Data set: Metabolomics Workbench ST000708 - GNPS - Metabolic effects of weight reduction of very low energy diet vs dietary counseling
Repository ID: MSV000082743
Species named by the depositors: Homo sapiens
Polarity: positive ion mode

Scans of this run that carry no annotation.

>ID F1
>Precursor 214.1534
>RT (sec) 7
# m/e,rel_int
84.0771,2
85.0364,18
86.0387,3
112.9598,5
113.0299,45
113.9465,7
127.0815,26
130.0929,4
131.0802,3
140.9918,4
154.9694,6
155.0038,3
155.0729,49
172.1335,3
172.9819,24
197.0842,5
197.1188,100
//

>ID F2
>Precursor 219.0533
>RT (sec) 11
# m/e,rel_int
54.9866,8
71.9508,2
98.9714,100
158.9874,13
159.0262,33
//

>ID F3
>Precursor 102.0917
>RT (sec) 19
# m/e,rel_int
60.0446,100
60.0807,9
102.0883,66
//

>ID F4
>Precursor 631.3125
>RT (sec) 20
# m/e,rel_int
111.0435,4
155.0700,20
173.0796,23
208.1003,4
217.1069,33
261.1360,6
316.1516,5
345.1575,6
389.1788,14
433.2040,32
477.2304,10
527.7526,6
558.7800,4
561.2543,8
605.2758,10
613.7796,7
622.7996,4
631.3121,100
//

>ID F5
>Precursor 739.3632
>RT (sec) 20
# m/e,rel_int
155.0692,15
173.0798,13
217.1069,22
363.9349,8
365.9294,7
389.1750,10
418.9344,9
433.2047,26
434.2147,6
471.9335,6
524.9483,5
561.2542,5
605.2834,8
649.2992,17
693.3361,8
722.3157,5
730.8385,6
739.3606,100
//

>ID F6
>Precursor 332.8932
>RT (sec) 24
# m/e,rel_int
136.9395,100
234.9159,69
332.8923,26
//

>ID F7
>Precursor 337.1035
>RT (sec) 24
# m/e,rel_int
84.0795,1
112.8955,3
136.9389,10
138.9370,35
140.9342,11
236.9126,25
238.9110,24
238.9393,1
337.1030,100
//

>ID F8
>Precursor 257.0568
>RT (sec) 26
# m/e,rel_int
89.0362,9
91.0522,14
102.0926,5
114.8932,32
115.0545,42
128.0583,17
131.0527,34
131.0843,42
136.9762,23
141.0670,17
144.0583,9
159.0836,77
164.0797,44
173.1288,100
195.1362,7
196.9560,68
240.1289,8
240.1398,15
//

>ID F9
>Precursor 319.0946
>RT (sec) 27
# m/e,rel_int
94.9312,5
122.9239,1
135.0790,1
136.9394,16
138.9381,21
176.8777,2
192.9008,1
208.9619,3
218.9453,2
218.9674,1
220.8962,3
220.9409,13
221.0395,4
234.9116,1
236.9165,6
236.9452,1
274.9084,3
319.0931,100
//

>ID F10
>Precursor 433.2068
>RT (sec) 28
# m/e,rel_int
105.0682,4
119.0846,1
119.0946,1
121.0602,2
122.0693,3
127.0731,2
136.9355,1
155.0670,11
173.0796,1
217.1044,6
236.9101,2
268.1285,2
345.1524,4
372.8172,2
388.1824,12
389.1766,4
416.2168,11
433.2094,100
//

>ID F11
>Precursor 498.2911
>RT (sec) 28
# m/e,rel_int
115.0772,2
133.0839,2
155.0643,5
173.0769,9
217.1031,10
217.1213,2
261.1370,15
305.1481,4
330.1818,1
349.2063,4
387.9650,3
481.2555,15
481.2747,5
481.2936,5
498.2842,100
//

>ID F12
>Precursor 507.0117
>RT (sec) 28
# m/e,rel_int
187.0982,7
189.0972,5
285.0722,3
395.0411,8
397.0367,13
409.1511,7
425.1355,99
507.0081,100
//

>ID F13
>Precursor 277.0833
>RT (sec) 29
# m/e,rel_int
96.9234,3
98.9744,15
157.0187,18
172.8774,3
199.0251,1
217.0479,4
217.0723,3
277.0845,100
//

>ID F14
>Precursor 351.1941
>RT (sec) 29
# m/e,rel_int
219.1777,4
225.0929,4
351.1942,100
//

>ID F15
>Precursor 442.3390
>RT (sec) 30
# m/e,rel_int
59.0516,16
85.0294,27
117.0927,14
175.1294,18
191.0961,4
233.1724,26
265.1236,2
341.0912,5
344.0929,10
425.1672,12
425.2895,13
425.3133,100
//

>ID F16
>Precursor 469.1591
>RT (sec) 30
# m/e,rel_int
371.1333,3
378.1040,1
408.8203,4
409.1534,5
452.1713,2
452.1983,2
469.1590,100
//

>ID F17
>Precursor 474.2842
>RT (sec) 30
# m/e,rel_int
59.0653,1
88.0752,2
88.1130,57
415.2020,1
474.2811,100
//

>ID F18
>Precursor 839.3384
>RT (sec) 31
# m/e,rel_int
425.1347,41
453.1668,100
839.3373,19
//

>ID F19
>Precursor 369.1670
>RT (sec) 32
# m/e,rel_int
105.0712,100
119.0470,13
197.1285,11
235.1105,12
268.1595,13
//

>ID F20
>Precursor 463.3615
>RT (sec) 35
# m/e,rel_int
88.1133,19
119.0858,1
342.0180,2
376.2593,1
414.2083,1
418.2292,1
430.0890,1
446.1092,1
446.1485,1
446.2352,1
463.3611,100
//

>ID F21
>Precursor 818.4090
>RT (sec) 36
# m/e,rel_int
119.0853,12
135.0805,3
267.1222,2
281.1382,5
387.1767,29
404.2061,15
415.2103,100
432.2364,56
818.4032,30
//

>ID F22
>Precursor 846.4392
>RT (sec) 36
# m/e,rel_int
119.0861,13
135.0807,4
281.1378,8
295.1168,2
397.1981,2
415.2101,100
432.2364,46
846.4371,23
//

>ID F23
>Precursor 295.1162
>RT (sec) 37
# m/e,rel_int
81.0360,10
97.0333,5
105.0693,22
127.0409,5
131.0908,4
133.0659,100
147.1138,6
149.0210,7
151.0765,7
161.0983,5
175.1586,6
194.0973,5
221.1193,9
222.1152,7
277.1134,15
277.2199,35
278.1684,4
278.1848,4
//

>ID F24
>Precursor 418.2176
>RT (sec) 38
# m/e,rel_int
91.0559,2
117.0691,2
119.0858,45
120.0896,47
121.0660,1
121.0927,11
121.1086,2
122.0975,2
135.0737,2
135.0822,4
136.0826,4
137.0883,3
267.1280,3
282.1537,2
284.1479,2
401.1846,6
401.2051,3
418.2206,100
//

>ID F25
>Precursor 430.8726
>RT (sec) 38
# m/e,rel_int
98.9886,4
119.0869,24
133.0652,100
297.1323,76
415.2099,67
430.8767,36
//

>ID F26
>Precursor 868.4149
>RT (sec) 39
# m/e,rel_int
453.1664,96
454.1705,100
//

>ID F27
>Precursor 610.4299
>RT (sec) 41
# m/e,rel_int
86.0967,3
235.1802,100
355.0731,6
610.4271,20
//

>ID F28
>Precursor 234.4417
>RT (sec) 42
# m/e,rel_int
58.0750,13
86.0961,100
88.0230,9
111.0436,15
113.0980,8
113.9462,15
129.0707,11
129.1364,9
155.0610,11
155.0746,10
173.0776,32
174.0137,20
199.1063,5
199.1122,14
217.1069,71
217.1230,14
217.1727,8
217.1862,6
//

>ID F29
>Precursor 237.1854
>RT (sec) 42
# m/e,rel_int
58.0686,2
59.0712,2
86.0978,33
87.1006,28
88.1030,7
98.9778,2
159.0341,1
237.1864,100
//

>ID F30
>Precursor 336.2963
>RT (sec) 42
# m/e,rel_int
86.0983,14
102.1287,17
235.1802,100
336.2989,3
//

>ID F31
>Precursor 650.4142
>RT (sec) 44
# m/e,rel_int
86.0977,3
235.1794,100
236.1830,62
//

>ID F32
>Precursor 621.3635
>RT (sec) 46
# m/e,rel_int
86.0991,4
207.1477,3
235.1802,100
//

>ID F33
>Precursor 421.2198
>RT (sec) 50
# m/e,rel_int
109.0528,1
133.0617,1
135.0685,1
153.0745,6
153.0959,1
256.9984,1
287.1441,15
338.9795,3
341.2629,6
421.2170,100
//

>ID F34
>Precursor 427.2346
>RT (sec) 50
# m/e,rel_int
59.0629,31
90.0840,1
133.0641,4
410.3244,3
427.2367,100
//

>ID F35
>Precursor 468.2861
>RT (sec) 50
# m/e,rel_int
100.1107,21
117.0159,3
165.0304,3
175.0117,5
331.1290,20
331.1566,3
377.0826,7
387.1843,5
387.2430,4
395.0948,6
395.1037,11
409.2430,5
433.1304,4
433.1518,4
451.1630,100
451.3434,3
451.3658,4
468.2816,50
//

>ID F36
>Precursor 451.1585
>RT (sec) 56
# m/e,rel_int
117.0093,3
119.0862,3
120.0900,3
165.0311,3
175.0148,6
275.0688,2
321.9290,5
331.1295,24
369.1736,3
377.0937,10
387.1876,7
395.0998,38
432.8913,2
433.1523,8
433.8865,22
434.1751,10
434.1953,6
451.1605,100
//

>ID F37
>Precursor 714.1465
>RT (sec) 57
# m/e,rel_int
272.2549,2
595.1245,2
610.1332,12
654.1251,100
672.1383,7
714.1465,64
//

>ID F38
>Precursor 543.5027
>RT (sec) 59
# m/e,rel_int
98.9851,2
272.2573,100
456.2720,4
526.8830,33
543.5081,62
//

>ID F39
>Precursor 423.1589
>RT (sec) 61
# m/e,rel_int
214.9908,7
216.9665,1
250.0981,3
293.0367,1
349.1062,3
350.0841,2
350.1024,11
406.1659,34
423.1539,100
//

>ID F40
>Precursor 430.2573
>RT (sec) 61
# m/e,rel_int
88.1131,74
119.0860,10
120.0939,5
120.1047,3
129.0560,3
133.0645,13
133.1076,6
205.8761,7
219.0996,4
251.1316,17
265.9459,8
333.3036,9
395.1846,2
413.2050,20
430.2576,100
//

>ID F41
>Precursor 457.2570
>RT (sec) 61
# m/e,rel_int
57.0717,4
59.0640,7
113.1264,6
121.1030,7
133.1025,12
135.0821,6
161.1301,41
180.9781,20
198.9967,6
311.1096,8
323.1796,6
337.1988,32
396.9401,18
397.2362,5
423.2324,27
423.2481,8
440.2647,100
457.2533,65
//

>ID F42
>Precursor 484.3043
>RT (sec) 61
# m/e,rel_int
88.1105,22
89.0612,17
100.1133,11
133.0599,5
133.0845,26
177.1086,13
185.1912,7
221.1492,6
273.2383,9
327.1972,5
327.2150,5
467.3541,100
467.3834,10
484.2984,53
//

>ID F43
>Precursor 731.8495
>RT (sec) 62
# m/e,rel_int
172.9758,10
174.9739,4
282.9446,7
284.9415,6
392.9172,4
394.9106,9
396.9059,4
714.8135,100
731.8401,14
//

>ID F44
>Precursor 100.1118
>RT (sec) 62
# m/e,rel_int
53.0413,7
55.0575,100
58.0671,7
83.0868,80
100.1137,86
//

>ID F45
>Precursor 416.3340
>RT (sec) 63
# m/e,rel_int
85.0292,6
119.0858,41
120.0876,18
133.0647,3
135.0790,4
136.0828,3
145.0478,2
151.1020,3
175.0599,2
287.0703,2
319.2823,5
319.2960,2
336.3053,4
343.1280,15
343.1507,3
399.1948,22
399.2362,2
416.3372,100
//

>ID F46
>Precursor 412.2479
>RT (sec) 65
# m/e,rel_int
55.0553,2
83.0856,9
100.1129,100
133.0614,5
157.0988,2
245.1255,4
247.9389,7
291.9922,4
352.1549,4
352.1749,11
352.2159,3
371.1814,4
377.2954,12
395.2473,5
395.2705,5
395.3154,5
412.2487,82
//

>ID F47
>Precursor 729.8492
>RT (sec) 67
# m/e,rel_int
136.9963,3
172.9747,14
174.9793,4
282.9380,4
282.9530,7
284.9462,2
392.9068,12
394.9134,11
587.2766,2
602.8613,11
670.1021,10
712.8264,100
729.8527,18
//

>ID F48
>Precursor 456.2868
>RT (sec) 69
# m/e,rel_int
59.0624,10
59.0721,2
60.0858,3
88.1120,7
89.0613,1
98.0952,1
98.9874,1
138.1232,2
156.1366,21
263.1293,2
456.2807,100
//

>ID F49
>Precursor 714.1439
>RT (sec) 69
# m/e,rel_int
537.1107,4
610.1290,12
654.1184,100
672.1419,6
714.1456,67
//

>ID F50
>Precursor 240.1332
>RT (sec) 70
# m/e,rel_int
84.0816,4
85.0431,47
115.0168,7
127.0872,100
149.0280,13
158.0309,6
180.0936,4
180.9782,12
181.0096,4
198.0888,2
223.1189,5
240.1333,74
//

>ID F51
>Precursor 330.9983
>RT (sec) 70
# m/e,rel_int
91.0572,25
92.0532,4
98.9847,100
149.0228,27
150.0247,16
176.9878,35
205.0833,13
253.0046,28
270.9121,58
314.1524,55
330.9940,24
//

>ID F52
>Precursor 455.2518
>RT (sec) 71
# m/e,rel_int
59.0635,36
119.0846,2
438.2653,2
455.2504,100
//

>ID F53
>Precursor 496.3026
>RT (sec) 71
# m/e,rel_int
83.0910,5
100.1130,63
119.0894,3
207.0957,2
263.1295,6
283.1856,3
397.1976,16
496.3068,100
//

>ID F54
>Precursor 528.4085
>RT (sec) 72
# m/e,rel_int
85.1021,3
89.0614,5
107.0853,1
123.1362,2
133.0851,2
185.1931,1
229.2151,6
283.1756,3
339.2887,1
371.2055,4
371.2251,5
387.2560,21
467.3615,3
484.8705,4
511.3500,4
511.3833,29
511.4257,3
528.4148,100
//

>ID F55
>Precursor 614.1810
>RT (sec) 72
# m/e,rel_int
227.1986,3
495.1557,1
555.1722,12
555.1954,1
597.4066,1
612.1994,1
612.2366,1
614.1797,100
//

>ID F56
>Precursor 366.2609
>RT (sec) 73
# m/e,rel_int
88.1139,100
201.0365,6
219.1860,4
223.1090,4
240.1467,4
279.0935,21
348.2946,9
349.2752,28
//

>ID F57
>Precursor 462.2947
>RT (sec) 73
# m/e,rel_int
73.0478,13
147.0639,7
341.0135,44
341.0385,7
341.9397,3
403.2098,11
403.2314,33
429.0911,36
445.1151,23
445.1259,53
462.2983,100
//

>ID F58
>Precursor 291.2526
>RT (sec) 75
# m/e,rel_int
57.0712,16
71.0913,14
98.9779,5
99.0446,22
133.0659,100
133.0875,12
151.0974,33
274.1925,27
291.2488,83
//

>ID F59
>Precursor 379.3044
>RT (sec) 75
# m/e,rel_int
100.1155,6
154.9339,10
172.9361,9
194.0932,8
196.9444,21
198.9506,4
214.9528,100
256.9597,12
256.9763,3
256.9956,20
258.9468,34
258.9624,7
275.0099,14
277.2039,2
319.0014,13
319.0329,8
361.2028,11
379.3030,21
//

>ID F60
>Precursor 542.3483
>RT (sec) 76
# m/e,rel_int
89.0580,16
100.1126,71
133.0635,54
133.0947,28
146.9819,34
177.1115,22
231.0988,30
249.1091,69
309.1705,63
334.2246,15
371.2246,100
482.0179,24
483.2327,18
483.2563,30
525.1569,19
525.1782,76
525.3698,25
525.3915,50
//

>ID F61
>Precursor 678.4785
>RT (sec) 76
# m/e,rel_int
291.2309,3
535.3138,2
558.1660,3
559.1639,6
617.1716,12
618.1746,100
618.2480,2
661.4429,13
661.4705,4
678.4710,81
//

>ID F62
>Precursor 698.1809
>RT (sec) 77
# m/e,rel_int
521.1379,12
594.1652,16
638.1537,100
656.1876,2
698.1760,47
//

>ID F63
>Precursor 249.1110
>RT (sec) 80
# m/e,rel_int
79.0551,9
91.0570,5
105.0693,23
131.0867,9
133.0660,100
165.0435,7
249.1132,60
//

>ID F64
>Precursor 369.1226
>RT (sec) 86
# m/e,rel_int
119.0866,15
152.0614,5
172.9849,6
215.0233,12
267.1640,6
268.1633,8
308.9367,4
327.0775,100
327.1053,27
369.1280,61
//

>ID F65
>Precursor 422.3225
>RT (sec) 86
# m/e,rel_int
149.0208,3
166.0800,2
211.2009,2
363.2468,66
364.1407,2
404.3006,2
405.3130,6
422.3276,100
//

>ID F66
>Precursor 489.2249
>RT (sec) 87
# m/e,rel_int
59.0630,18
59.0672,8
105.0717,48
119.0487,22
249.1255,16
267.1681,11
293.1078,17
341.1287,31
369.1648,6
391.3360,13
392.3614,100
489.2194,74
//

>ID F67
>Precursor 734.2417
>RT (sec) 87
# m/e,rel_int
549.3444,4
594.1739,3
615.1885,3
616.1783,100
638.1513,9
674.1721,6
674.2204,13
674.2582,10
717.5206,5
734.2323,9
//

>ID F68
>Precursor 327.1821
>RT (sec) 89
# m/e,rel_int
57.0734,3
80.9741,4
98.9839,45
152.0609,6
153.0710,5
174.9904,28
215.0175,5
228.0978,6
250.9984,39
267.1628,100
268.1745,4
327.1812,14
//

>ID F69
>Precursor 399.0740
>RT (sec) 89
# m/e,rel_int
199.0645,6
256.9583,25
296.2852,37
296.2990,8
299.1576,4
338.9625,100
338.9914,17
339.1655,8
//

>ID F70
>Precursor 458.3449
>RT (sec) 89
# m/e,rel_int
71.0879,4
89.0613,5
103.0576,3
121.0623,9
165.0945,11
209.1064,11
291.2345,23
315.1785,66
335.2596,3
400.3636,3
441.3214,100
441.3497,4
458.3439,90
//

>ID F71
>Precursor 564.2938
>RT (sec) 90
# m/e,rel_int
111.0464,4
119.0850,36
129.0570,5
133.0645,7
185.1249,6
279.1125,2
279.1286,10
413.1788,10
413.1979,9
427.1689,4
504.2016,2
547.2023,4
547.2379,5
547.2708,100
547.3127,5
564.2935,52
//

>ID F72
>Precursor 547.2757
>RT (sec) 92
# m/e,rel_int
59.0641,15
119.0870,11
133.0680,3
134.0818,3
341.1328,4
383.1363,40
425.1521,17
425.2047,4
426.9469,4
427.1209,6
427.1396,11
427.1569,6
427.1802,5
443.1613,5
465.1501,2
487.2412,2
530.3751,30
547.2737,100
//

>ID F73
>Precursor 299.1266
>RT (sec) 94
# m/e,rel_int
57.0790,6
96.9490,17
130.9367,81
152.9133,7
153.0074,4
186.9996,100
238.9466,3
240.9975,6
243.0613,54
245.2283,4
299.1261,65
//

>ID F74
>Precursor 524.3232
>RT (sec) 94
# m/e,rel_int
98.9750,1
98.9862,1
182.9955,6
184.0720,10
185.0700,1
186.0757,1
200.0551,1
321.2065,23
327.2059,1
363.2196,5
405.2299,3
451.1666,1
465.2506,34
465.3039,1
489.0694,1
522.6434,1
524.3268,100
//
